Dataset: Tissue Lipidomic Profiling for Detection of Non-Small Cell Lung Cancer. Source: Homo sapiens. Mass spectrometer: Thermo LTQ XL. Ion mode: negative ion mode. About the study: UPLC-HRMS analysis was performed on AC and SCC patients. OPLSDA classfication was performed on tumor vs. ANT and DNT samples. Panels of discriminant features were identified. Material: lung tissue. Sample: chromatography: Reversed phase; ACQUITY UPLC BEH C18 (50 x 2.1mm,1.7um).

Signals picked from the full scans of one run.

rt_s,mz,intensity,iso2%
206,221.0574,4.5e4,-
208,803.4932,1.6e5,-
208,757.5216,9.5e4,-
208,134.0459,6.1e4,-
208,301.0556,5.9e4,-
208,290.0395,5.8e4,-
208,232.0623,4.9e4,-
208,217.8353,4.6e4,-
209,865.5035,2.8e5,18
209,901.5660,7.8e4,-
210,772.5138,4.2e5,-
210,817.5438,3.7e5,-
210,884.5667,2.8e5,-
210,874.5470,1.0e5,-
210,140.0106,6.4e4,-
210,791.4865,6.2e4,-
210,177.0404,5.1e4,-
211,877.5477,4.8e4,-
212,432.3610,1.7e5,-
212,691.5042,1.2e5,-
212,769.5153,9.9e4,-
212,149.0233,6.2e4,-
214,479.3565,1.3e5,-
214,857.5387,7.9e4,-
214,848.5650,7.2e4,-
214,893.5404,6.7e4,-
214,136.8618,4.8e4,-
214,146.0712,4.4e4,-
215,112.9885,9.2e4,-
215,179.0452,4.5e4,-
216,842.5556,5.3e5,-
216,917.5402,2.3e5,-
216,760.4926,1.5e5,-
216,824.5449,1.5e5,-
216,899.5298,1.3e5,-
216,802.5277,1.1e5,-
216,208.0510,5.8e4,-
217,474.3626,1.3e5,-
217,767.4876,1.2e5,-
217,685.4908,7.2e4,-
